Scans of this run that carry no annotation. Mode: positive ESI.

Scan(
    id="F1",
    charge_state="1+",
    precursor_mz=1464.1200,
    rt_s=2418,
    m_z=[690.605, 691.612, 692.610, 704.643, 705.616, 706.571, 716.590, 717.609, 718.602, 720.665, 730.687, 731.665, 732.586, 746.601, 747.616, 748.601, 758.572, 759.684, 760.622, 761.596, 762.573, 772.630, 773.641, 774.614, 786.589, 787.697, 900.900, 901.780, 929.685, 930.666, 931.745, 941.746, 942.819, 955.691, 1405.186],
    RelativeIntensity=[11, 19, 39, 3, 7, 33, 35, 58, 100, 5, 5, 8, 64, 93, 72, 33, 32, 6, 14, 11, 6, 35, 30, 17, 5, 4, 5, 3, 12, 8, 4, 6, 5, 4, 22]
)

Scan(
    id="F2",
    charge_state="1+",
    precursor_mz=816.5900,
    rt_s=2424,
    m_z=[184.046, 184.831, 506.403, 550.366, 631.622, 675.586, 756.570, 757.552, 772.565],
    RelativeIntensity=[100, 3, 3, 18, 6, 8, 12, 5, 4]
)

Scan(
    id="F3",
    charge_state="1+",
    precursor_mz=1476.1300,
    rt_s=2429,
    m_z=[690.564, 691.604, 692.596, 704.646, 706.626, 716.635, 717.580, 718.683, 730.669, 732.686, 746.583, 758.560, 759.585, 760.706, 772.704, 784.603, 785.617, 786.633, 798.617, 875.772, 967.690, 1417.173],
    RelativeIntensity=[8, 13, 100, 4, 10, 10, 12, 26, 4, 4, 3, 18, 11, 9, 6, 86, 19, 12, 15, 5, 10, 8]
)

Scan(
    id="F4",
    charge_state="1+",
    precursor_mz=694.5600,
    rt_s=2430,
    m_z=[184.036, 185.001, 186.004, 638.455],
    RelativeIntensity=[100, 34, 14, 6]
)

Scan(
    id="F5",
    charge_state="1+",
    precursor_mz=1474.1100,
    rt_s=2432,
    m_z=[690.576, 692.595, 704.628, 716.624, 730.580, 732.661, 742.692, 758.611, 772.675, 782.585, 784.626, 798.751, 873.687, 899.669, 941.751, 967.776, 1415.186],
    RelativeIntensity=[77, 13, 9, 68, 6, 5, 8, 74, 12, 11, 100, 14, 4, 3, 5, 6, 8]
)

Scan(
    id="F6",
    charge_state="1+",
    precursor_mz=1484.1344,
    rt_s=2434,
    m_z=[691.596, 692.568, 706.578, 716.552, 717.564, 718.574, 766.606, 767.564, 768.714, 792.602, 793.611, 794.686, 806.703, 875.711, 975.728, 1425.084],
    RelativeIntensity=[4, 68, 11, 5, 5, 11, 8, 5, 3, 100, 16, 9, 14, 5, 7, 7]
)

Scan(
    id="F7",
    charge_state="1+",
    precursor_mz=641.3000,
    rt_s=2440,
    m_z=[249.249, 267.221, 339.961, 529.430, 585.429, 624.216],
    RelativeIntensity=[4, 65, 22, 4, 33, 100]
)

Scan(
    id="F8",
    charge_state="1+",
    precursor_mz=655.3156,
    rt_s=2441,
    m_z=[263.247, 281.219, 339.955, 509.574, 599.435, 637.392, 638.275],
    RelativeIntensity=[7, 85, 25, 10, 6, 13, 100]
)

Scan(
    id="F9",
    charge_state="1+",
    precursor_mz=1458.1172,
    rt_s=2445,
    m_z=[691.575, 692.576, 706.579, 716.633, 742.591, 766.571, 767.572, 768.652, 780.615, 875.646, 949.656, 1399.063],
    RelativeIntensity=[4, 100, 10, 5, 5, 79, 6, 4, 14, 5, 10, 7]
)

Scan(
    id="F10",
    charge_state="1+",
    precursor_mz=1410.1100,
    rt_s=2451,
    m_z=[690.572, 692.606, 693.593, 694.602, 706.605, 716.581, 717.603, 718.611, 719.677, 720.692, 731.675, 732.621, 875.633, 901.677, 1351.203],
    RelativeIntensity=[3, 94, 28, 14, 13, 8, 18, 100, 4, 4, 3, 14, 7, 9, 7]
)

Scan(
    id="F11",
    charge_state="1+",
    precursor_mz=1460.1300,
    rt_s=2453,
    m_z=[692.581, 693.571, 694.591, 706.638, 707.657, 708.711, 716.647, 717.629, 718.608, 742.711, 743.721, 744.605, 766.596, 767.597, 768.594, 780.676, 781.647, 782.681, 875.655, 877.778, 950.682, 951.642, 1401.097],
    RelativeIntensity=[69, 100, 51, 6, 8, 3, 6, 4, 9, 9, 3, 6, 37, 75, 52, 6, 13, 9, 6, 4, 9, 9, 12]
)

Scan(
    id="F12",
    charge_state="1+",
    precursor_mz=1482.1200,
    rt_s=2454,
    m_z=[690.654, 692.651, 716.580, 730.590, 766.613, 780.636, 790.637, 792.646, 899.641, 949.657, 1423.092],
    RelativeIntensity=[7, 6, 100, 13, 97, 11, 8, 22, 6, 7, 9]
)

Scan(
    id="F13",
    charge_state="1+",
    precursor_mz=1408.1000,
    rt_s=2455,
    m_z=[690.558, 692.603, 706.623, 716.581, 718.596, 730.643, 875.713, 899.640, 1349.129],
    RelativeIntensity=[7, 100, 11, 65, 12, 12, 5, 9, 6]
)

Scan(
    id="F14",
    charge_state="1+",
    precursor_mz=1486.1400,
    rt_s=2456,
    m_z=[692.604, 693.599, 694.615, 706.724, 707.667, 708.663, 717.670, 718.624, 719.643, 720.608, 732.657, 733.664, 734.658, 766.627, 767.636, 768.595, 769.619, 770.787, 780.627, 781.617, 782.641, 792.640, 793.629, 794.661, 796.679, 806.775, 807.727, 808.673, 876.758, 877.729, 903.685, 950.759, 951.804, 976.741, 977.728, 1427.181],
    RelativeIntensity=[55, 87, 43, 5, 9, 8, 6, 43, 59, 63, 5, 7, 5, 51, 50, 41, 5, 4, 8, 12, 7, 45, 100, 66, 5, 8, 17, 7, 3, 3, 4, 6, 5, 8, 7, 18]
)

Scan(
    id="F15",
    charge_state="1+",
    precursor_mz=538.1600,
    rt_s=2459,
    m_z=[281.034, 282.031, 283.017, 504.114, 505.119, 520.088, 521.148],
    RelativeIntensity=[10, 7, 11, 10, 37, 34, 100]
)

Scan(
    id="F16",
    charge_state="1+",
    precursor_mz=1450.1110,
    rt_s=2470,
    m_z=[692.602, 704.602, 706.631, 716.605, 717.639, 718.611, 732.603, 733.607, 734.695, 744.727, 746.617, 747.616, 758.629, 759.750, 772.710, 875.731, 915.657, 941.693, 1391.089],
    RelativeIntensity=[100, 4, 15, 10, 12, 92, 73, 13, 9, 6, 16, 4, 80, 4, 16, 4, 9, 11, 12]
)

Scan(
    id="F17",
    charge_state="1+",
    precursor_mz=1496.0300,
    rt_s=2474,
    m_z=[692.578, 703.657, 704.678, 705.739, 706.542, 716.626, 718.579, 730.565, 732.731, 742.678, 744.590, 747.727, 748.649, 752.258, 763.002, 766.760, 778.743, 780.638, 790.820, 792.637, 793.656, 794.578, 804.783, 805.680, 806.529, 818.815, 819.796, 899.694, 901.508, 916.582, 918.784, 975.785, 976.806, 989.950, 1437.001],
    RelativeIntensity=[23, 10, 37, 6, 5, 16, 19, 53, 7, 3, 6, 4, 4, 5, 4, 27, 7, 58, 7, 100, 15, 11, 14, 3, 15, 4, 4, 3, 3, 4, 4, 13, 18, 3, 5]
)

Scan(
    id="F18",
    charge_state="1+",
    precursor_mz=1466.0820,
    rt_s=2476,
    m_z=[692.674, 693.576, 694.680, 706.512, 707.683, 708.531, 718.617, 719.721, 720.633, 721.564, 732.658, 733.545, 734.638, 745.545, 746.688, 747.610, 748.633, 759.695, 760.593, 761.676, 762.663, 772.659, 773.666, 774.674, 787.670, 788.658, 804.727, 902.761, 903.713, 917.757, 929.755, 930.743, 931.783, 956.832, 1407.150],
    RelativeIntensity=[35, 46, 18, 8, 12, 5, 60, 100, 64, 5, 18, 27, 34, 5, 53, 74, 37, 4, 18, 6, 12, 19, 46, 25, 4, 4, 3, 7, 4, 3, 6, 13, 8, 7, 20]
)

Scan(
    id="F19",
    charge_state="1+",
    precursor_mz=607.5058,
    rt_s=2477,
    m_z=[279.240, 309.225, 495.292, 551.350, 552.398, 589.511],
    RelativeIntensity=[71, 3, 9, 100, 3, 8]
)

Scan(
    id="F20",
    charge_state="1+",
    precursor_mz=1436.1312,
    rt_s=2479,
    m_z=[692.583, 716.589, 717.627, 718.610, 719.603, 720.599, 732.613, 744.635, 901.695, 1377.135],
    RelativeIntensity=[9, 6, 9, 100, 14, 9, 16, 11, 8, 5]
)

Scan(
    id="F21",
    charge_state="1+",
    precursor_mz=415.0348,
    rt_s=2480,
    m_z=[119.052, 127.006, 133.019, 247.058, 277.077, 295.082, 326.955, 344.941, 397.364],
    RelativeIntensity=[100, 6, 6, 3, 8, 22, 54, 4, 3]
)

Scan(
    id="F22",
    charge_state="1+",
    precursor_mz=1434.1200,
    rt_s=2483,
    m_z=[692.592, 716.612, 717.698, 718.611, 730.616, 732.706, 742.712, 899.630, 901.724, 1375.171],
    RelativeIntensity=[13, 60, 7, 100, 11, 10, 8, 7, 4, 4]
)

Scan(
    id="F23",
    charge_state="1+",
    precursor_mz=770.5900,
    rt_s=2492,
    m_z=[184.022, 185.007, 185.986, 386.217, 505.253, 629.503, 647.519, 727.476],
    RelativeIntensity=[74, 20, 6, 5, 4, 26, 10, 100]
)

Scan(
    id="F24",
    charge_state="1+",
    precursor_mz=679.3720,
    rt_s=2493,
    m_z=[184.004, 305.287, 321.987, 323.295, 555.561, 567.339, 623.397, 661.495, 662.356],
    RelativeIntensity=[11, 17, 32, 100, 3, 15, 80, 15, 76]
)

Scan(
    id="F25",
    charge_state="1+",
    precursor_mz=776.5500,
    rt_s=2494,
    m_z=[385.275, 386.282, 387.270, 390.275, 391.257, 392.270, 591.564, 635.561, 758.572],
    RelativeIntensity=[19, 35, 24, 69, 100, 54, 4, 10, 28]
)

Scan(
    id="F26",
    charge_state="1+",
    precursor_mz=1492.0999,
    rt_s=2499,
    m_z=[692.668, 693.689, 706.672, 707.757, 718.611, 719.625, 720.637, 721.527, 732.633, 733.680, 734.738, 744.752, 745.671, 746.615, 747.632, 748.699, 758.722, 759.627, 760.613, 761.812, 771.900, 772.642, 773.625, 774.636, 785.771, 786.699, 787.738, 788.721, 898.567, 902.836, 929.816, 955.950, 956.776, 957.746, 1432.982],
    RelativeIntensity=[5, 3, 3, 4, 65, 100, 59, 4, 37, 33, 27, 11, 24, 74, 12, 14, 25, 13, 48, 6, 6, 60, 78, 59, 8, 15, 11, 13, 3, 5, 7, 7, 10, 11, 18]
)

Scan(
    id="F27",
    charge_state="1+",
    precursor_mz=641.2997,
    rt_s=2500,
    m_z=[249.216, 267.210, 303.174, 339.974, 529.335, 570.482, 584.437, 585.427, 622.553, 623.668, 624.299],
    RelativeIntensity=[3, 76, 8, 23, 8, 5, 5, 84, 3, 17, 100]
)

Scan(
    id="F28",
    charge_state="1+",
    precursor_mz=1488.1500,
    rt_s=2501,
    m_z=[692.698, 693.715, 694.655, 716.651, 718.618, 719.641, 720.606, 721.679, 732.684, 733.749, 734.746, 742.694, 743.617, 744.686, 745.764, 746.560, 756.705, 758.601, 768.616, 769.644, 770.689, 772.703, 782.642, 783.699, 784.720, 794.665, 795.642, 796.758, 901.607, 902.761, 903.752, 951.674, 952.858, 953.736, 1429.231],
    RelativeIntensity=[3, 4, 3, 11, 51, 80, 52, 3, 5, 11, 9, 28, 3, 27, 10, 18, 4, 6, 70, 100, 58, 15, 10, 15, 9, 3, 8, 8, 3, 5, 3, 3, 6, 6, 20]
)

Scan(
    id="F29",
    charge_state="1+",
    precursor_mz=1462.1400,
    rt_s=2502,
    m_z=[692.596, 693.644, 694.603, 704.570, 716.642, 717.677, 718.632, 719.636, 720.606, 732.589, 733.654, 742.644, 743.652, 744.645, 745.617, 746.634, 757.650, 758.636, 768.730, 769.658, 770.636, 901.823, 926.768, 927.746, 1403.216],
    RelativeIntensity=[9, 10, 4, 5, 11, 4, 100, 41, 25, 15, 4, 16, 27, 100, 7, 14, 5, 21, 7, 17, 9, 6, 4, 7, 10]
)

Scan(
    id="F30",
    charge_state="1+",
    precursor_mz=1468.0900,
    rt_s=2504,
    m_z=[673.578, 690.546, 691.555, 702.638, 704.853, 706.650, 707.617, 708.813, 718.581, 719.654, 720.716, 721.648, 722.787, 723.391, 732.643, 733.614, 734.628, 735.638, 736.742, 746.517, 747.535, 748.603, 749.753, 750.565, 761.762, 762.658, 764.818, 774.640, 789.874, 805.745, 820.887, 847.929, 882.583, 930.646, 959.789, 1410.347],
    RelativeIntensity=[5, 8, 6, 11, 4, 12, 16, 7, 19, 10, 50, 23, 13, 5, 13, 23, 100, 26, 9, 6, 12, 28, 36, 22, 16, 9, 11, 6, 10, 5, 6, 8, 7, 7, 7, 5]
)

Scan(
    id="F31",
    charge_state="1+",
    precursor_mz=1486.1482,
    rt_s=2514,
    m_z=[718.608, 719.690, 732.641, 744.667, 768.613, 769.659, 782.587, 794.600, 901.673, 951.699, 1427.114],
    RelativeIntensity=[87, 3, 13, 7, 100, 6, 19, 6, 6, 7, 7]
)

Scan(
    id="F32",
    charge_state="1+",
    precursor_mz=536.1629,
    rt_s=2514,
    m_z=[91.057, 149.045, 167.055, 221.084, 223.063, 225.042, 239.094, 281.050, 299.061, 326.965, 341.017, 344.976, 359.028, 415.035, 423.207, 479.270, 480.273],
    RelativeIntensity=[4, 48, 17, 11, 9, 5, 6, 62, 100, 4, 7, 32, 14, 23, 6, 32, 11]
)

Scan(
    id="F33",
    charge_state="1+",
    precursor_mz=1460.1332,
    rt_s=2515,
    m_z=[692.598, 706.630, 716.636, 718.633, 732.605, 742.620, 744.616, 756.645, 768.640, 782.665, 901.813, 925.689, 951.726, 1401.211],
    RelativeIntensity=[28, 5, 3, 100, 9, 65, 6, 12, 35, 6, 5, 9, 3, 7]
)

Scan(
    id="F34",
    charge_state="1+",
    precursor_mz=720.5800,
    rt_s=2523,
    m_z=[184.035, 185.021, 186.012],
    RelativeIntensity=[100, 29, 11]
)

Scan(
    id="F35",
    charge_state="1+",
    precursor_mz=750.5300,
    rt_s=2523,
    m_z=[361.261, 364.257, 365.251, 366.256, 385.259, 386.275, 387.265, 390.256, 609.526, 610.250, 732.564],
    RelativeIntensity=[4, 39, 42, 21, 8, 16, 16, 12, 100, 4, 17]
)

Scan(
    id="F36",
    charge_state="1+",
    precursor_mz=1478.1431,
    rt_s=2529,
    m_z=[717.975, 718.606, 719.578, 720.702, 732.625, 734.711, 744.680, 759.788, 760.616, 774.677, 901.682, 943.703, 1419.195],
    RelativeIntensity=[3, 100, 5, 3, 10, 5, 6, 5, 70, 15, 5, 11, 4]
)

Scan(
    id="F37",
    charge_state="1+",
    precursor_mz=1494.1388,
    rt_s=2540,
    m_z=[733.706, 734.604, 748.665, 760.599, 761.562, 774.604, 917.646, 943.758, 1435.151],
    RelativeIntensity=[3, 94, 14, 100, 3, 15, 5, 5, 6]
)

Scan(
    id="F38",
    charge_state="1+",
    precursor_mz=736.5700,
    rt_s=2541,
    m_z=[184.073, 185.077, 186.077],
    RelativeIntensity=[100, 26, 11]
)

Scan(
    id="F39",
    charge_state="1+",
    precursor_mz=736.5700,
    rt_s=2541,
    m_z=[184.026, 185.028, 186.018, 359.239, 378.261],
    RelativeIntensity=[100, 32, 13, 4, 11]
)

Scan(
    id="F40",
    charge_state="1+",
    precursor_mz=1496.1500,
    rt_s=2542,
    m_z=[734.634, 735.622, 736.640, 748.681, 749.728, 750.732, 760.659, 761.638, 762.621, 763.275, 774.716, 775.671, 776.651, 918.720, 919.801, 944.809, 945.727, 1437.134],
    RelativeIntensity=[52, 93, 46, 7, 14, 9, 54, 100, 61, 3, 7, 13, 9, 6, 3, 4, 7, 13]
)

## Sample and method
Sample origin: Homo sapiens
MS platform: LTQ Orbitrap Velos
Preparation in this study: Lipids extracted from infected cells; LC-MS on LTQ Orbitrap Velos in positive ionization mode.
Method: lipidomics, positive ionization, LTQ Orbitrap Velos
Material: cells
Strain: 2B4
Time: 60 h post-infection
Treatment: icSARS-CoV infection
Dose: MOI 5
Dataset: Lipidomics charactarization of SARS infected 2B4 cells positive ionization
